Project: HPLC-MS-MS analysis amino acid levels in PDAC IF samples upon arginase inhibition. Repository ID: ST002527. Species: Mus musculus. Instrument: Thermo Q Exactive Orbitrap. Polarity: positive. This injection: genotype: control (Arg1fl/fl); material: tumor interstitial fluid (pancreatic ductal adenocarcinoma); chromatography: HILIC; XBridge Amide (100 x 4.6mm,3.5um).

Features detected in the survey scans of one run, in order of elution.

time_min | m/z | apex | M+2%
7.33 | 166.0975 | 1.5e5 | -
7.33 | 247.0572 | 1.4e5 | -
7.33 | 160.0967 | 9.4e4 | -
7.33 | 98.0769 | 8.9e4 | -
7.33 | 123.1166 | 8.0e4 | -
7.33 | 177.2061 | 7.0e4 | -
7.33 | 196.9519 | 5.8e4 | -
7.33 | 91.0520 | 5.2e4 | -
7.33 | 202.1075 | 5.0e4 | -
7.33 | 123.0843 | 4.8e4 | -
7.33 | 184.0966 | 4.8e4 | -
7.33 | 112.0755 | 4.7e4 | -
7.33 | 315.1076 | 4.3e4 | -
7.33 | 117.1021 | 4.1e4 | -
7.35 | 139.1127 | 7.0e5 | -
7.35 | 190.9962 | 4.8e5 | -
7.35 | 130.0650 | 4.5e5 | 27
7.35 | 114.8926 | 3.3e5 | -
7.35 | 139.1103 | 2.4e5 | -
7.35 | 317.2178 | 2.4e5 | -
7.35 | 418.2047 | 1.7e5 | -
7.35 | 175.0013 | 1.3e5 | -
7.35 | 192.0032 | 7.9e4 | -
7.35 | 294.0093 | 7.4e4 | -
7.35 | 252.0153 | 7.0e4 | -
7.35 | 74.0785 | 6.4e4 | -
7.35 | 287.1251 | 6.2e4 | -
7.35 | 267.9891 | 6.1e4 | -
7.35 | 276.9636 | 5.8e4 | -
7.35 | 110.0599 | 5.0e4 | -
7.38 | 201.0519 | 7.4e5 | -
7.38 | 141.1231 | 5.9e5 | -
7.38 | 140.1252 | 5.8e5 | -
7.38 | 80.9478 | 4.5e5 | -
7.38 | 209.0916 | 4.0e5 | -
7.38 | 98.9186 | 2.8e5 | -
7.38 | 271.0963 | 1.6e5 | -
7.38 | 82.9448 | 1.6e5 | -
7.38 | 139.1394 | 1.3e5 | -
7.38 | 275.1709 | 1.2e5 | -
7.38 | 260.9897 | 1.2e5 | -
7.38 | 301.1519 | 1.1e5 | -
7.38 | 174.1315 | 1.1e5 | -
7.38 | 186.1615 | 8.1e4 | -
7.38 | 381.1795 | 7.1e4 | -
7.38 | 290.0906 | 6.5e4 | -
7.38 | 304.1657 | 5.9e4 | -
7.38 | 239.0077 | 5.3e4 | -
7.38 | 203.1832 | 5.0e4 | -
7.38 | 87.0923 | 4.6e4 | -
7.40 | 339.1323 | 6.1e5 | -
7.40 | 132.1101 | 3.2e5 | -
7.40 | 132.1528 | 2.1e5 | -
7.40 | 132.1129 | 2.1e5 | -
7.40 | 305.1624 | 1.9e5 | -
7.40 | 223.0340 | 1.8e5 | -
7.40 | 139.1750 | 1.6e5 | -
7.40 | 195.1221 | 1.3e5 | -
7.40 | 217.1181 | 1.3e5 | -
7.40 | 139.1294 | 1.3e5 | -
7.40 | 139.1316 | 1.2e5 | -
7.40 | 245.0157 | 1.2e5 | -
7.40 | 279.1335 | 1.1e5 | -
7.40 | 127.0865 | 1.0e5 | -
7.40 | 140.1077 | 9.8e4 | -
7.40 | 168.9487 | 9.5e4 | -
7.40 | 361.1636 | 8.2e4 | -
7.40 | 170.8541 | 8.2e4 | -
7.40 | 132.1344 | 6.9e4 | -
7.40 | 125.0761 | 6.4e4 | -
7.40 | 121.0871 | 5.8e4 | -
7.40 | 246.7839 | 5.2e4 | -
7.40 | 172.1192 | 4.7e4 | -
7.43 | 374.1931 | 6.4e5 | -
7.43 | 74.0964 | 5.5e5 | -
7.43 | 303.0365 | 5.4e5 | -
7.43 | 287.0626 | 5.1e5 | -
7.43 | 319.0105 | 2.4e5 | -
7.43 | 170.1285 | 2.4e5 | -
7.43 | 132.1175 | 2.2e5 | -
7.43 | 248.1696 | 1.3e5 | -
7.43 | 152.9748 | 9.6e4 | -
7.43 | 89.1072 | 9.3e4 | -
7.43 | 412.1395 | 8.5e4 | -
7.43 | 292.1321 | 7.1e4 | -
7.43 | 99.0552 | 5.1e4 | -
7.43 | 360.9944 | 4.5e4 | -
7.43 | 239.1485 | 4.4e4 | -
7.43 | 123.0917 | 4.2e4 | -
7.43 | 325.0187 | 3.4e4 | -
7.43 | 212.8384 | 3.1e4 | -
7.45 | 180.1453 | 6.1e5 | -
7.45 | 100.0756 | 2.4e5 | -
7.45 | 230.1384 | 1.9e5 | -
7.45 | 139.0626 | 1.4e5 | -
7.45 | 218.1468 | 1.4e5 | -
7.45 | 157.0969 | 6.0e4 | -
7.47 | 273.0480 | 3.2e5 | -
7.47 | 185.1282 | 2.3e5 | -
7.47 | 203.0316 | 1.8e5 | -
7.47 | 341.2904 | 1.7e5 | -
7.47 | 331.9879 | 1.5e5 | -
7.47 | 346.3305 | 1.3e5 | -
7.47 | 182.1024 | 1.0e5 | -
7.47 | 470.3690 | 1.0e5 | -
7.47 | 102.0912 | 9.6e4 | -
7.47 | 167.0127 | 8.0e4 | -
7.47 | 188.1280 | 8.0e4 | -
7.47 | 233.0420 | 6.5e4 | -
7.47 | 276.1006 | 6.2e4 | -
7.47 | 213.1231 | 5.0e4 | -
7.50 | 112.0505 | 5.0e5 | -
7.50 | 266.0745 | 4.8e5 | -
7.50 | 302.1454 | 4.7e5 | -
7.50 | 381.2102 | 4.1e5 | -
7.50 | 158.1649 | 3.4e5 | -
7.50 | 124.0870 | 2.8e5 | -
7.50 | 246.1334 | 2.3e5 | -
7.50 | 187.0573 | 2.2e5 | -
7.50 | 139.8862 | 1.8e5 | -
7.50 | 138.3570 | 1.7e5 | -
7.50 | 131.3969 | 1.5e5 | -
7.50 | 132.8121 | 1.4e5 | -
7.50 | 318.1905 | 1.0e5 | -
7.50 | 375.0975 | 9.8e4 | -
7.50 | 200.1643 | 9.5e4 | -
7.50 | 256.0943 | 8.9e4 | -
7.50 | 219.1360 | 7.4e4 | -
7.50 | 217.0681 | 7.3e4 | -
7.50 | 114.0549 | 7.0e4 | -
7.50 | 228.2319 | 5.5e4 | -
7.50 | 230.0058 | 5.4e4 | -
7.50 | 75.0917 | 3.9e4 | -
7.50 | 101.1072 | 3.0e4 | -
7.52 | 112.1120 | 3.2e5 | -
7.52 | 91.1068 | 2.7e5 | -
7.52 | 147.1620 | 1.9e5 | -
7.52 | 342.2743 | 1.5e5 | -
7.52 | 130.1421 | 1.1e5 | -
7.52 | 69.0699 | 8.9e4 | -
7.52 | 232.1152 | 7.5e4 | -
7.52 | 154.2153 | 7.0e4 | -
7.52 | 204.2200 | 7.0e4 | -
7.52 | 274.1646 | 7.0e4 | -
7.52 | 192.1225 | 6.0e4 | -
7.52 | 240.1203 | 5.7e4 | -
7.52 | 230.0695 | 5.4e4 | -
7.52 | 127.0322 | 4.6e4 | -
7.52 | 342.2384 | 3.1e4 | -
7.52 | 241.0416 | 3.0e4 | -
7.54 | 138.1218 | 6.5e5 | -
7.54 | 137.1123 | 2.8e5 | -
7.54 | 148.0965 | 2.7e5 | -
7.54 | 132.1192 | 2.1e5 | -
7.54 | 74.0866 | 1.4e5 | -
7.54 | 390.1623 | 6.8e4 | -
7.54 | 194.1651 | 6.3e4 | -
7.54 | 139.9145 | 6.1e4 | -
7.54 | 237.0865 | 6.0e4 | -
7.54 | 312.0724 | 5.5e4 | -
7.57 | 118.1225 | 5.6e5 | -
7.57 | 91.1131 | 1.8e5 | -
7.57 | 278.1133 | 1.6e5 | -
7.57 | 132.0494 | 1.1e5 | -
7.57 | 293.0779 | 9.5e4 | -
7.57 | 155.0104 | 9.2e4 | -
7.57 | 125.1071 | 6.7e4 | -
7.57 | 297.1075 | 6.7e4 | -
7.57 | 319.0894 | 6.2e4 | -
7.57 | 230.9217 | 5.5e4 | -
7.57 | 87.0926 | 4.5e4 | -
7.59 | 176.0656 | 7.0e5 | -
7.59 | 139.1261 | 5.2e5 | -
7.59 | 215.0305 | 4.3e5 | -
7.59 | 208.0135 | 3.2e5 | -
7.59 | 214.9478 | 1.7e5 | -
7.59 | 300.0952 | 1.4e5 | -
7.59 | 200.9963 | 1.0e5 | -
7.59 | 201.0549 | 8.5e4 | -
7.59 | 198.0528 | 8.1e4 | -
7.59 | 316.0690 | 7.6e4 | -
7.59 | 165.1348 | 6.6e4 | -
7.59 | 217.0286 | 5.5e4 | -
7.59 | 172.1521 | 4.9e4 | -
7.59 | 350.0277 | 4.9e4 | -
7.59 | 309.0506 | 4.8e4 | -
7.59 | 357.0447 | 4.7e4 | -
7.59 | 148.1715 | 4.6e4 | -
7.59 | 138.0914 | 4.3e4 | -
7.59 | 335.0632 | 4.2e4 | -
7.61 | 166.9506 | 6.1e5 | -
7.61 | 211.2729 | 5.6e5 | -
7.61 | 199.0387 | 5.3e5 | -
7.61 | 307.1216 | 4.2e5 | -
7.61 | 260.0527 | 3.4e5 | -
7.61 | 244.0788 | 2.6e5 | -
7.61 | 81.9878 | 2.0e5 | -
7.61 | 122.9243 | 1.5e5 | -
7.61 | 204.0863 | 1.4e5 | -
7.61 | 210.2665 | 1.1e5 | -
7.61 | 222.0967 | 1.0e5 | -
7.61 | 221.0917 | 9.8e4 | -
7.61 | 190.1546 | 9.4e4 | -
7.61 | 219.0971 | 9.4e4 | -
7.61 | 140.0531 | 9.3e4 | -
7.61 | 90.9765 | 8.0e4 | -
7.61 | 215.1388 | 6.2e4 | -
7.61 | 116.8909 | 5.6e4 | -
7.61 | 400.3268 | 4.6e4 | -
7.61 | 197.9602 | 3.5e4 | -
7.64 | 245.1491 | 1.9e5 | -
7.64 | 192.1016 | 1.4e5 | -
7.64 | 139.0177 | 1.3e5 | -
7.64 | 106.9505 | 8.7e4 | -
7.64 | 223.2729 | 5.4e4 | -
7.64 | 62.9819 | 4.0e4 | -
7.64 | 88.1120 | 3.8e4 | -
7.66 | 215.2226 | 3.3e5 | -
7.66 | 254.0397 | 1.8e5 | -
7.66 | 171.1126 | 1.0e5 | -
7.66 | 273.9682 | 9.9e4 | -
7.66 | 98.9747 | 9.3e4 | -
7.66 | 284.0984 | 7.4e4 | -
7.66 | 233.9814 | 7.2e4 | -
7.66 | 204.9272 | 6.0e4 | -
7.68 | 158.1172 | 6.8e5 | -
7.68 | 231.9834 | 5.8e5 | -
7.68 | 118.0713 | 4.7e5 | -
7.68 | 162.0757 | 4.7e5 | -
7.68 | 225.9697 | 3.6e5 | -
7.68 | 140.0442 | 3.5e5 | -
7.68 | 151.0577 | 2.8e5 | -
7.68 | 157.0783 | 2.4e5 | -
7.68 | 216.1703 | 1.9e5 | -
7.68 | 291.9955 | 1.6e5 | -
7.68 | 183.1581 | 1.2e5 | -
7.68 | 295.0661 | 1.2e5 | -
7.68 | 285.9818 | 1.2e5 | -
7.68 | 349.0827 | 1.1e5 | -
7.68 | 276.0217 | 1.1e5 | -
7.68 | 289.9419 | 9.7e4 | -
7.68 | 314.0604 | 9.1e4 | -
7.68 | 289.0522 | 8.8e4 | -
7.68 | 258.1696 | 8.7e4 | -
7.68 | 270.0077 | 8.4e4 | -
7.68 | 60.0573 | 7.9e4 | -
7.68 | 63.0169 | 7.8e4 | -
7.68 | 245.1146 | 7.7e4 | -
7.68 | 371.0658 | 7.5e4 | -
7.68 | 61.0104 | 7.4e4 | -
7.68 | 283.9279 | 7.2e4 | -
7.68 | 224.1125 | 7.1e4 | -
7.68 | 238.0620 | 6.6e4 | -
7.68 | 333.0215 | 6.6e4 | -
7.68 | 365.0507 | 6.4e4 | -
7.68 | 147.1125 | 6.2e4 | -
7.68 | 176.1674 | 5.7e4 | -
7.68 | 270.9825 | 5.5e4 | -
7.68 | 108.0597 | 5.1e4 | -
7.68 | 77.0269 | 4.8e4 | -
7.68 | 244.2491 | 4.3e4 | -
7.71 | 255.1839 | 7.2e5 | -
7.71 | 157.0712 | 6.0e5 | -
7.71 | 118.0999 | 5.6e5 | -
7.71 | 155.0747 | 5.6e5 | -
7.71 | 156.0650 | 5.6e5 | -
7.71 | 156.0771 | 3.4e5 | -
7.71 | 118.0411 | 2.8e5 | -
7.71 | 107.0652 | 2.3e5 | -
7.71 | 118.0773 | 2.2e5 | -
7.71 | 118.0687 | 2.1e5 | -
7.71 | 156.0804 | 2.1e5 | -
7.71 | 156.0629 | 2.0e5 | -
7.71 | 156.0349 | 1.9e5 | -
7.71 | 157.0642 | 1.9e5 | -
7.71 | 343.0693 | 1.8e5 | -
7.71 | 138.1050 | 1.6e5 | -
7.71 | 242.0524 | 1.6e5 | -
7.71 | 156.0931 | 1.6e5 | -
7.71 | 118.0759 | 1.5e5 | -
7.71 | 118.1036 | 1.5e5 | -
7.71 | 248.0261 | 1.3e5 | -
7.71 | 298.0122 | 1.3e5 | -
7.71 | 118.0503 | 1.3e5 | -
7.71 | 317.0478 | 1.3e5 | -
7.71 | 176.1493 | 1.2e5 | -
7.71 | 63.0172 | 1.1e5 | -
7.71 | 311.0343 | 9.7e4 | -
7.71 | 373.9981 | 9.2e4 | -
7.71 | 300.1201 | 8.6e4 | -
7.71 | 118.1134 | 8.4e4 | -
7.71 | 282.0385 | 8.2e4 | -
7.71 | 218.0067 | 7.8e4 | -
7.71 | 267.9543 | 7.8e4 | -
7.71 | 111.0589 | 7.1e4 | -
7.71 | 381.0248 | 6.9e4 | -
7.71 | 215.0062 | 6.2e4 | -
7.71 | 308.0467 | 5.5e4 | -
7.71 | 154.0652 | 5.4e4 | -
7.73 | 157.0391 | 1.4e5 | -
7.73 | 151.0553 | 1.4e5 | -
7.73 | 276.0744 | 1.1e5 | -
7.73 | 121.9743 | 7.7e4 | -
7.73 | 192.0238 | 6.8e4 | -
7.73 | 120.9866 | 6.6e4 | -
7.73 | 158.9958 | 6.0e4 | -
7.73 | 239.9765 | 5.1e4 | -
7.73 | 245.0421 | 3.4e4 | -
7.76 | 177.1367 | 5.3e5 | -
7.76 | 202.9689 | 5.0e5 | -
7.76 | 218.9428 | 4.9e5 | -
7.76 | 216.0538 | 3.3e5 | -
7.76 | 115.0865 | 3.2e5 | -
7.76 | 182.0577 | 3.2e5 | -
7.76 | 196.9520 | 3.1e5 | -
7.76 | 94.9295 | 2.9e5 | -
7.76 | 222.0708 | 2.5e5 | -
7.76 | 158.0122 | 1.6e5 | -
7.76 | 238.0446 | 1.6e5 | -
7.76 | 206.0772 | 1.4e5 | -
7.76 | 223.0578 | 1.2e5 | -
7.76 | 184.0451 | 1.2e5 | -
7.76 | 99.0917 | 4.4e4 | -
7.78 | 237.9784 | 4.7e5 | -
7.78 | 138.9381 | 3.6e5 | -
7.78 | 78.9556 | 3.3e5 | -
7.78 | 278.9550 | 3.3e5 | -
7.78 | 146.0186 | 3.3e5 | -
7.78 | 189.9873 | 2.9e5 | -
7.78 | 186.9951 | 2.6e5 | -
7.78 | 240.1088 | 2.6e5 | -
7.78 | 180.9780 | 2.5e5 | -
7.78 | 118.6871 | 2.5e5 | -
7.78 | 117.4898 | 2.3e5 | -
7.78 | 61.0286 | 2.2e5 | -
7.78 | 183.0612 | 2.1e5 | -
7.78 | 257.0805 | 2.0e5 | -
7.78 | 205.9612 | 1.9e5 | -
7.78 | 294.9287 | 1.9e5 | -
7.78 | 218.0332 | 1.8e5 | -
7.78 | 160.9011 | 1.5e5 | -
7.78 | 144.9272 | 1.3e5 | -
7.78 | 234.9167 | 1.3e5 | -
7.78 | 122.9642 | 1.3e5 | -
7.78 | 207.9979 | 1.3e5 | -
7.78 | 364.2444 | 1.1e5 | -
7.78 | 181.0945 | 1.1e5 | -
7.78 | 314.0305 | 9.8e4 | -
7.78 | 129.0658 | 8.3e4 | -
7.78 | 223.9717 | 8.2e4 | -
7.78 | 166.1071 | 7.6e4 | -
7.78 | 300.9452 | 7.2e4 | -
7.78 | 360.9575 | 7.0e4 | -
7.78 | 122.9452 | 6.8e4 | -
7.78 | 82.0262 | 6.4e4 | -
7.78 | 161.9922 | 5.4e4 | -
7.80 | 165.0507 | 7.4e5 | -
7.80 | 118.0802 | 7.1e5 | -
7.80 | 199.0010 | 3.3e5 | -
7.80 | 262.9813 | 1.7e5 | -
7.80 | 167.0313 | 1.5e5 | -
7.80 | 298.0567 | 1.2e5 | -
7.80 | 65.0192 | 9.0e4 | -
7.80 | 308.1075 | 8.6e4 | -
7.80 | 269.0443 | 8.6e4 | -
7.80 | 252.9718 | 7.2e4 | -
7.80 | 176.8752 | 7.2e4 | -
7.80 | 259.0599 | 6.9e4 | -
7.80 | 220.9411 | 6.7e4 | -
7.80 | 84.0443 | 6.2e4 | -
7.83 | 118.0729 | 2.3e5 | -
7.83 | 260.0439 | 2.0e5 | -
7.83 | 189.0866 | 1.9e5 | -
7.83 | 183.0052 | 1.9e5 | -
7.83 | 118.1228 | 1.8e5 | -
7.83 | 199.9987 | 1.8e5 | -
7.83 | 185.0211 | 1.6e5 | -
7.83 | 225.0716 | 1.6e5 | -
7.83 | 324.0812 | 1.3e5 | -
7.83 | 240.0651 | 1.3e5 | -
7.83 | 85.0279 | 1.3e5 | -
7.83 | 174.0137 | 1.2e5 | -
7.83 | 191.1112 | 9.8e4 | -
7.83 | 227.0425 | 7.6e4 | -
7.83 | 183.0242 | 6.5e4 | -
7.85 | 247.2011 | 5.6e5 | -
7.85 | 252.0458 | 4.6e5 | -
7.85 | 236.0718 | 3.6e5 | -
7.85 | 307.2221 | 3.6e5 | -
7.85 | 193.9977 | 2.4e5 | -
7.85 | 205.1204 | 2.1e5 | -
7.85 | 268.0198 | 1.9e5 | -
7.85 | 152.0704 | 1.3e5 | -
7.85 | 257.9933 | 1.1e5 | -
7.85 | 280.0485 | 1.0e5 | -
7.85 | 290.0757 | 1.0e5 | -
7.85 | 160.1160 | 9.8e4 | -
7.85 | 328.0310 | 9.8e4 | -
7.85 | 106.0456 | 8.4e4 | -
7.85 | 211.0687 | 8.4e4 | -
